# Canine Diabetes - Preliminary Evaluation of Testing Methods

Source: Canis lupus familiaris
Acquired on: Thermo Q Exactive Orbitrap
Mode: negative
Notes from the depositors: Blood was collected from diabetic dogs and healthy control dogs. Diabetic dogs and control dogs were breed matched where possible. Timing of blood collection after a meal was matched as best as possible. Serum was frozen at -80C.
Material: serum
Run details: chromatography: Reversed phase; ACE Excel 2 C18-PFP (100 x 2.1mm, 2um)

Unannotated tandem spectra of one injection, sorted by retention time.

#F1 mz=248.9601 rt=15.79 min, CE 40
- (57.7357, 163)
- (66.0735, 187)
- (70.2387, 175)
- (87.1463, 164)
- (91.8247, 185)
- (92.0832, 168)
- (112.9856, 1000)

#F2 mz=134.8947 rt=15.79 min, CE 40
- (99.9257, 65)
- (134.8947, 1000)

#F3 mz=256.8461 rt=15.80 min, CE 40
- (92.0835, 16)
- (99.9257, 79)
- (116.9286, 1000)

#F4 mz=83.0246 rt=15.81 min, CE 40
- (66.9587, 14)
- (68.0010, 11)
- (83.0246, 1000)

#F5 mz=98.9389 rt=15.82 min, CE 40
- (92.0844, 36)
- (98.9389, 1000)

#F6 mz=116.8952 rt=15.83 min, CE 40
- (99.9258, 1000)

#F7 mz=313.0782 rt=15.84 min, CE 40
- (58.9364, 46)
- (74.9902, 429)
- (91.0217, 1000)
- (93.0011, 346)
- (99.9593, 46)
- (100.9335, 62)
- (116.9287, 47)

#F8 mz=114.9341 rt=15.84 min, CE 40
- (97.9311, 338)
- (114.9342, 1000)

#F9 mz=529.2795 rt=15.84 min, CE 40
- (62.9824, 88)
- (96.0817, 94)
- (115.9206, 105)
- (116.9285, 1000)
- (529.2840, 140)

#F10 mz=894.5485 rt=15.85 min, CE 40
- (92.0839, 217)
- (112.9856, 1000)
- (146.9091, 184)
- (267.8307, 198)
- (350.0577, 205)
- (361.3831, 239)
- (547.4981, 221)

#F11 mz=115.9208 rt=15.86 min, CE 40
- (89.0143, 16)
- (97.9311, 77)
- (99.9257, 1000)

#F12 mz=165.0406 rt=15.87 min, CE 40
- (54.0394, 43)
- (66.0091, 67)
- (74.9903, 182)
- (91.0219, 61)
- (96.9698, 60)
- (100.1067, 48)
- (118.9260, 48)
- (121.0310, 51)
- (149.0097, 1000)
- (165.0406, 213)

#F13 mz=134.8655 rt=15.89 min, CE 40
- (99.9258, 812)
- (134.8661, 1000)

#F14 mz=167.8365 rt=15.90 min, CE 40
- (61.9877, 38)
- (68.4413, 27)
- (105.2183, 25)
- (132.8679, 1000)
- (147.6746, 29)
- (167.8369, 108)

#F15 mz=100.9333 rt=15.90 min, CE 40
- (83.9304, 11)
- (100.9334, 1000)

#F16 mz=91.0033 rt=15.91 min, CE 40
- (63.0051, 604)
- (65.0139, 1000)
- (69.8628, 692)
- (82.7607, 552)

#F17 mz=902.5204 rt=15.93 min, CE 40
- (116.9287, 1000)
- (170.8643, 45)
- (236.9090, 47)
- (287.8098, 46)
- (320.8669, 48)
- (500.7259, 47)
- (572.4368, 57)
- (625.6314, 56)

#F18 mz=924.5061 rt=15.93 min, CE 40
- (92.0842, 261)
- (99.9258, 43)
- (116.9286, 1000)
- (150.9827, 35)
- (160.9981, 41)
- (316.3180, 36)
- (566.1764, 40)

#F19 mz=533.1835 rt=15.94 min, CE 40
- (50.6939, 689)
- (55.7034, 781)
- (58.6000, 660)
- (87.8750, 752)
- (127.3245, 769)
- (316.5768, 1000)

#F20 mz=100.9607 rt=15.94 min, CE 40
- (83.9304, 70)
- (100.9608, 1000)

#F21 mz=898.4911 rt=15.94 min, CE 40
- (74.8807, 14)
- (99.9257, 31)
- (116.9286, 1000)
- (120.1624, 17)
- (495.6637, 19)

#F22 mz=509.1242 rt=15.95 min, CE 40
- (92.0844, 992)
- (99.9258, 1000)
- (177.9039, 258)
- (245.2105, 224)

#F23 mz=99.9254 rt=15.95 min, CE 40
- (83.9303, 7)
- (92.0845, 6)
- (97.9310, 72)
- (99.9258, 1000)

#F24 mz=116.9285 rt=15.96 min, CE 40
- (99.9257, 348)
- (100.9261, 8)
- (116.9286, 1000)

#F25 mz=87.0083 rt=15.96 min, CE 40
- (50.1874, 154)
- (51.1438, 160)
- (57.8205, 165)
- (66.9214, 168)
- (87.0084, 1000)

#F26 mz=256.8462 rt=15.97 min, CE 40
- (92.0806, 26)
- (92.0870, 37)
- (99.9257, 83)
- (116.9285, 1000)
- (117.9291, 13)

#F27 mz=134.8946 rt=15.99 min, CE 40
- (99.9258, 82)
- (134.8947, 1000)

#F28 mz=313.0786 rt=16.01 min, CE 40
- (73.9542, 47)
- (74.9901, 436)
- (91.0218, 1000)
- (93.0013, 381)
- (100.9331, 50)
- (115.9210, 111)
- (271.0140, 48)

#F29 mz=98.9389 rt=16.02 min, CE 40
- (78.9591, 22)
- (98.9389, 1000)

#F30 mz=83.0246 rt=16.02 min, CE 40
- (66.9585, 18)
- (68.0008, 8)
- (83.0247, 1000)

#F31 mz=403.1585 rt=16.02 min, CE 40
- (59.0825, 459)
- (92.0846, 712)
- (99.9258, 939)
- (116.9286, 1000)
- (232.1330, 488)
- (273.2921, 458)
- (307.9044, 456)
- (341.2298, 534)

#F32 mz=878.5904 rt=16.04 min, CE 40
- (92.0839, 1000)
- (159.8041, 79)
- (261.3129, 90)
- (300.2258, 74)
- (496.2498, 80)
- (751.4957, 99)

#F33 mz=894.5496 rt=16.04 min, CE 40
- (77.8877, 200)
- (82.8904, 192)
- (112.9860, 1000)
- (114.8981, 205)
- (425.2977, 263)

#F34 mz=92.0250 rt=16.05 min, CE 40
- (65.0139, 1000)
- (92.0250, 755)

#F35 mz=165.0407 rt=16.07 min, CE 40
- (66.0093, 91)
- (74.9901, 50)
- (91.0217, 69)
- (149.0096, 1000)
- (165.0408, 112)

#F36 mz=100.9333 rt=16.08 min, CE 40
- (83.9303, 17)
- (100.9334, 1000)

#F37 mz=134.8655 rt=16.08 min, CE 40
- (92.0843, 88)
- (99.9257, 635)
- (134.8660, 1000)

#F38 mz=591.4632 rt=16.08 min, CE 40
- (50.3861, 227)
- (52.2140, 214)
- (92.0821, 527)
- (92.0873, 251)
- (384.6240, 228)
- (591.4663, 1000)

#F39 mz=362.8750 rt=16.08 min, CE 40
- (57.0381, 555)
- (65.0484, 550)
- (92.0853, 587)
- (99.9253, 1000)
- (114.9505, 564)
- (145.0524, 613)
- (235.7609, 561)
- (287.1485, 651)

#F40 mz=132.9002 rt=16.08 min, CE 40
- (65.0139, 20)
- (91.0297, 11)
- (92.0248, 12)
- (97.9312, 60)
- (106.0407, 16)
- (132.9005, 1000)

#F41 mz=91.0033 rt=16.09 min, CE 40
- (65.0139, 1000)
- (74.1067, 399)

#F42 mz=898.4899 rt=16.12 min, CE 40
- (92.0853, 22)
- (99.9258, 75)
- (112.9860, 17)
- (116.9286, 1000)
- (160.9892, 15)
- (309.2145, 19)
- (516.0409, 18)
- (830.4982, 18)

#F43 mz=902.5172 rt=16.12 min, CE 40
- (92.0831, 388)
- (99.9262, 50)
- (116.9286, 1000)
- (143.0059, 31)
- (204.8436, 35)
- (529.3935, 37)

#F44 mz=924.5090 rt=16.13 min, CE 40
- (94.0003, 26)
- (99.9257, 106)
- (112.9851, 35)
- (116.9287, 1000)
- (124.0445, 27)
- (197.0200, 27)
- (241.2618, 30)
- (359.7051, 26)
- (460.8053, 28)

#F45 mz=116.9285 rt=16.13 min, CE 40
- (92.0846, 12)
- (99.9258, 341)
- (100.9256, 11)
- (116.9286, 1000)

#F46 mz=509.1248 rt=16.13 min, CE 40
- (83.0389, 192)
- (92.0852, 255)
- (99.9255, 1000)
- (115.8679, 158)
- (177.9041, 177)
- (177.9391, 253)
- (321.8867, 164)
- (468.4806, 168)
- (509.1275, 310)

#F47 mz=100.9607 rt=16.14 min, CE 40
- (83.9303, 62)
- (100.9608, 1000)

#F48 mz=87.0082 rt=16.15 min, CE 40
- (50.6016, 227)
- (52.4081, 207)
- (54.1088, 242)
- (73.9753, 226)
- (74.5690, 203)
- (87.0085, 1000)

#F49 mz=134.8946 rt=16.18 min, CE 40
- (99.9258, 77)
- (134.8947, 1000)

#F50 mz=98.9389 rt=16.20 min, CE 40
- (57.0590, 11)
- (58.0038, 9)
- (98.9389, 1000)

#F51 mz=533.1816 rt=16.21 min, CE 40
- (62.5071, 742)
- (92.0841, 928)
- (102.6989, 789)
- (106.5262, 849)
- (140.7052, 785)
- (144.1205, 788)
- (163.7267, 889)
- (181.6718, 775)
- (182.3404, 710)
- (287.5968, 1000)
- (315.3990, 789)

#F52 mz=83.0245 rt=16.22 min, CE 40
- (66.9587, 34)
- (68.0011, 12)
- (83.0247, 1000)

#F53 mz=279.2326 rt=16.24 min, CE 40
- (279.2340, 1000)

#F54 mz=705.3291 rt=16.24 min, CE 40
- (56.0264, 92)
- (99.9259, 148)
- (115.9213, 182)
- (116.9284, 1000)
- (158.1712, 99)
- (212.2046, 112)
- (270.7610, 112)
- (564.0484, 103)

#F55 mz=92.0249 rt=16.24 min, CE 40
- (50.0028, 15)
- (64.0062, 11)
- (65.0139, 1000)
- (65.9977, 11)
- (92.0250, 490)

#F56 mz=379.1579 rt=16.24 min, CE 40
- (84.9383, 96)
- (99.9258, 637)
- (100.9334, 217)
- (115.9207, 153)
- (116.9286, 1000)
- (379.1571, 186)

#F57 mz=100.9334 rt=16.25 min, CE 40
- (83.9304, 13)
- (100.9334, 1000)

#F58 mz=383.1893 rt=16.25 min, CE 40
- (84.9384, 44)
- (90.0267, 26)
- (92.0799, 65)
- (92.0862, 232)
- (99.9256, 518)
- (100.9338, 124)
- (115.9206, 187)
- (116.9285, 1000)
- (337.2948, 26)
- (383.1903, 270)

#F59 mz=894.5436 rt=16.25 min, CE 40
- (76.0549, 130)
- (92.0833, 180)
- (112.9854, 1000)
- (113.1056, 142)
- (137.8297, 143)
- (155.9202, 127)
- (248.7261, 166)
- (306.3046, 160)
- (628.9164, 170)
- (872.5880, 178)

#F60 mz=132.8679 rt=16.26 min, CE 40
- (65.0139, 27)
- (74.8776, 5)
- (91.0297, 9)
- (97.9310, 13)
- (105.0455, 7)
- (115.9211, 6)
- (132.8680, 1000)
